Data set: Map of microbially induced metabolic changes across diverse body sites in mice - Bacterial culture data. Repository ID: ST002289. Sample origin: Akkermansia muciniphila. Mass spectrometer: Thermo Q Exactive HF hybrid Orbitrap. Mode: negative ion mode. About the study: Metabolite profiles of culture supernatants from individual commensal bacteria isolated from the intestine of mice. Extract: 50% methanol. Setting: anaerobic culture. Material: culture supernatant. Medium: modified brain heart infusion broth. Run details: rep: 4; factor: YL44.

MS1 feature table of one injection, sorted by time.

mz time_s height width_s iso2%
179.891 579 1.6e4 89 -
83.930 579 1.5e4 28 -
128.928 580 3.4e4 84 -
257.818 582 7.7e3 16 -
75.008 582 1.6e4 154 -
100.926 584 4.9e4 6 -
100.914 584 1.3e4 20 -
114.934 585 2.9e4 8 -
145.931 585 2.0e4 7 -
101.924 586 1.4e4 33 -
100.926 587 5.0e4 11 -
116.035 587 3.4e4 15 -
237.929 587 7.2e3 137 -
331.103 588 9.1e3 45 -
101.941 589 2.5e4 24 -
96.969 590 2.3e4 5 -
226.801 590 9.2e3 25 -
100.926 591 4.4e4 5 -
84.938 591 8.3e3 39 -
114.934 592 2.6e4 11 -
145.931 592 1.9e4 9 -
331.107 592 1.7e4 45 -
352.852 592 1.2e4 85 -
158.900 592 6.6e3 11 -
207.836 593 6.2e4 22 -
96.969 593 1.8e4 7 -
329.809 593 9.5e3 71 -
97.931 598 1.9e4 6 -
195.050 598 7.0e3 59 -
100.952 600 1.4e4 6 -
96.969 601 1.6e4 27 -
83.930 602 7.7e3 4 -
145.931 604 1.6e4 28 -
114.934 606 2.1e4 6 -
146.927 606 1.5e4 44 -
101.941 610 1.8e4 16 -
114.934 610 2.3e4 8 -
97.931 615 1.6e4 17 -
83.930 617 8.8e3 16 -
114.934 619 1.8e4 8 -
134.865 619 7.7e3 29 -
134.896 620 7.3e3 46 -
163.846 621 1.1e4 86 -
100.926 623 2.9e4 3 -
125.873 623 3.1e4 71 -
127.870 623 1.8e4 39 -
257.818 623 8.6e3 48 -
267.847 623 6.5e3 52 -
101.941 626 1.7e4 5 -
225.896 626 3.3e4 105 -
97.931 626 1.4e4 13 -
114.934 628 1.6e4 6 -
96.969 628 1.1e4 31 -
117.019 628 7.1e3 45 -
116.035 629 2.6e4 29 -
209.833 629 3.3e4 90 -
217.864 630 5.1e4 108 17
227.893 630 1.1e4 82 -
115.897 630 8.1e3 17 -
180.973 631 1.4e4 42 -
161.849 631 1.1e4 87 -
100.914 631 9.2e3 11 -
114.934 632 1.5e4 11 -
117.928 633 3.2e4 8 4
101.941 633 1.4e4 3 -
145.930 633 8.8e3 48 -
100.926 637 2.3e4 5 -
203.843 638 6.7e3 92 -
100.914 639 8.3e3 8 -
83.930 639 6.6e3 19 -
171.946 641 2.0e4 19 -
114.934 641 1.2e4 3 -
117.928 642 2.8e4 19 -
117.919 642 2.8e4 7 -
154.973 643 6.4e3 42 -
100.926 644 1.9e4 5 -
101.941 645 1.1e4 6 -
100.914 645 7.7e3 6 -
114.934 645 1.2e4 9 -
257.818 648 6.8e3 6 -
117.919 650 2.3e4 4 -
100.914 651 7.1e3 22 -
100.925 653 2.1e4 3 -
265.850 653 8.4e3 107 -
115.897 653 7.0e3 23 -
197.807 654 4.7e4 94 -
199.804 654 2.1e4 82 -
257.818 654 9.2e3 5 -
116.035 655 2.1e4 4 -
117.919 656 2.8e4 7 -
179.840 657 7.5e3 56 -
118.926 657 6.9e3 5 -
100.926 658 1.7e4 8 -
117.924 658 7.4e3 11 -
195.810 660 3.6e4 95 -
96.969 660 8.2e3 39 -
100.926 661 2.0e4 9 -
117.055 662 1.0e4 10 -
100.914 663 7.7e3 14 -
96.960 664 4.1e4 9 -
125.873 664 2.1e4 12 -
114.934 666 1.3e4 25 -
331.106 666 1.0e4 10 -
100.914 666 6.3e3 4 -
117.919 667 2.6e4 5 -
97.931 667 8.9e3 25 -
146.927 668 7.8e3 6 -
116.035 670 2.4e4 17 -
142.050 670 8.9e3 35 -
100.914 673 7.6e3 4 -
146.927 674 9.1e3 14 -
116.035 676 2.1e4 5 -
117.924 677 7.2e3 16 -
117.919 678 2.8e4 4 -
96.960 678 1.4e4 3 -
331.106 679 9.6e3 7 -
117.928 679 2.7e4 21 -
117.919 681 2.4e4 3 -
331.106 681 1.0e4 9 -
101.941 682 1.0e4 11 -
100.914 682 7.1e3 3 -
117.919 683 2.8e4 4 -
257.818 685 8.1e3 9 -
100.914 685 7.6e3 12 -
116.035 686 2.1e4 11 -
100.926 686 1.3e4 3 -
146.927 688 7.8e3 28 -
117.928 689 2.6e4 22 -
117.919 689 2.5e4 5 -
117.918 692 2.6e4 3 -
116.035 694 2.4e4 11 -
257.818 694 8.2e3 11 -
101.941 695 8.6e3 6 -
96.960 695 8.2e3 17 -
100.952 695 6.3e3 8 -
142.928 695 3.9e4 29 -
117.924 695 7.9e3 22 -
117.918 696 2.7e4 14 -
100.925 696 1.8e4 15 -
100.914 698 7.2e3 17 -
101.941 700 1.0e4 14 -
100.926 701 1.7e4 3 -
116.035 705 2.2e4 10 -
257.818 705 7.8e3 14 -
100.925 708 1.7e4 3 -
100.914 708 7.3e3 7 -
117.928 709 2.4e4 9 -
100.926 709 1.7e4 4 -
116.035 710 2.1e4 3 -
61.988 712 6.6e3 25 -
118.926 714 6.4e3 6 -
115.943 715 6.4e3 5 -
101.941 717 8.7e3 8 -
100.914 717 7.3e3 13 -
117.919 717 2.9e4 11 -
119.907 717 2.4e4 13 -
100.926 717 1.7e4 11 -
